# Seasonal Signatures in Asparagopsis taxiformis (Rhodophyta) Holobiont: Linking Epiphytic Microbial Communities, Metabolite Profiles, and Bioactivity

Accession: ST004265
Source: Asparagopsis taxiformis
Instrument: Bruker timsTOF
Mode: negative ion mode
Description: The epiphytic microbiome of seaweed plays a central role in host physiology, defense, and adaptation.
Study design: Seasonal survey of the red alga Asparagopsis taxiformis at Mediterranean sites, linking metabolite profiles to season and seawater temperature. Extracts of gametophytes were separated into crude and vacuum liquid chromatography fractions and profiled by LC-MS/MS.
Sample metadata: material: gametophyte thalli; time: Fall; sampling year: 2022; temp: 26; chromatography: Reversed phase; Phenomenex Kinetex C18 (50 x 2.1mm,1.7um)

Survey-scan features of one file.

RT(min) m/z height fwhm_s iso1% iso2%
7.34 299.260 2.4e3 7 - -
7.34 383.245 2.3e3 11 - -
7.34 514.700 2.2e3 4 - -
7.34 287.223 1.4e3 31 - -
7.34 764.957 1.4e3 6 - -
7.37 754.919 1.8e3 23 - -
7.37 469.282 1.3e3 12 - -
7.39 702.906 1.8e3 13 - -
7.39 378.984 1.5e3 9 - -
7.39 700.905 1.4e3 9 - -
7.41 225.186 4.5e3 7 - -
7.41 766.954 1.6e3 15 - -
7.43 872.852 3.2e3 12 - -
7.43 685.030 1.7e3 14 - -
7.45 381.229 1.7e3 12 - -
7.45 728.980 1.4e3 7 - -
7.45 808.938 1.3e3 5 - -
7.47 688.923 1.8e3 13 - -
7.47 846.845 1.5e3 9 - -
7.47 798.927 1.3e3 11 - -
7.49 653.303 3.2e3 5 - -
7.49 912.779 1.9e3 25 - -
7.49 686.926 1.3e3 11 - -
7.49 914.776 1.2e3 7 - -
7.50 252.833 3.7e3 5 - -
7.50 333.221 2.8e3 8 - -
7.50 334.758 2.7e3 7 - -
7.50 332.760 2.4e3 4 - -
7.50 661.247 1.8e3 6 - -
7.50 628.981 1.7e3 10 - -
7.50 784.868 1.5e3 17 - -
7.52 606.999 4.5e3 14 - -
7.52 337.206 4.4e3 6 - -
7.52 457.742 1.8e3 10 - -
7.56 280.828 2.4e3 11 - -
7.56 844.856 2.3e3 15 - -
7.56 345.208 1.7e3 7 - -
7.56 798.870 1.7e3 6 - -
7.56 608.997 1.7e3 13 - -
7.56 816.871 1.5e3 6 - -
7.56 267.233 1.4e3 7 - -
7.56 278.830 1.4e3 4 - -
7.57 890.863 3.5e3 20 - -
7.57 796.872 2.0e3 17 - -
7.57 738.931 2.0e3 24 - -
7.57 926.839 1.8e3 17 - -
7.59 828.818 2.2e3 24 - -
7.59 243.197 2.0e3 49 - -
7.59 722.885 1.7e3 19 - -
7.59 393.265 1.7e3 10 - -
7.61 337.239 3.7e3 15 - -
7.61 706.642 2.5e3 4 - -
7.61 708.641 2.5e3 4 - -
7.61 830.816 2.5e3 21 - -
7.61 369.301 1.7e3 5 - -
7.61 144.965 1.6e3 39 - -
7.61 246.899 1.3e3 19 - -
7.64 381.232 2.7e3 4 - -
7.64 655.018 1.6e3 30 - -
7.64 401.150 1.5e3 4 - -
7.64 399.152 1.4e3 4 - -
7.68 736.944 3.0e3 15 - -
7.68 622.994 2.0e3 15 - -
7.70 698.969 2.5e3 23 - -
7.70 251.202 2.0e3 10 - -
7.72 780.894 3.0e3 10 - -
7.72 782.893 2.5e3 10 - -
7.72 700.967 2.4e3 19 - -
7.72 778.895 2.1e3 6 - -
7.72 958.727 2.0e3 6 - -
7.74 772.867 3.8e3 9 - -
7.74 852.793 3.7e3 7 - -
7.74 517.061 3.7e3 9 - -
7.74 896.783 3.2e3 10 - -
7.74 513.336 3.1e3 9 - -
7.74 898.781 2.7e3 10 - -
7.74 868.797 2.0e3 8 - -
7.74 804.848 1.9e3 10 - -
7.74 806.847 1.9e3 14 - -
7.74 180.842 1.8e3 5 - -
7.74 792.852 1.7e3 17 - -
7.74 136.878 1.6e3 10 - -
7.78 875.871 1.5e3 10 - -
7.78 792.959 1.2e3 11 - -
7.81 367.214 1.8e3 7 - -
7.81 806.975 1.4e3 15 - -
7.83 263.166 3.8e3 6 - -
7.83 447.138 2.7e3 9 - -
7.83 796.909 1.6e3 39 - -
7.83 828.834 1.4e3 11 - -
7.83 809.950 1.3e3 7 - -
7.83 714.930 1.1e3 7 - -
7.84 690.940 2.3e3 8 - -
7.84 688.943 1.8e3 9 - -
7.87 630.997 2.7e3 7 - -
7.87 644.990 2.0e3 6 - -
7.87 840.860 1.6e3 11 - -
7.87 750.919 1.4e3 22 - -
7.87 748.909 1.3e3 6 - -
7.89 517.286 2.7e3 11 - -
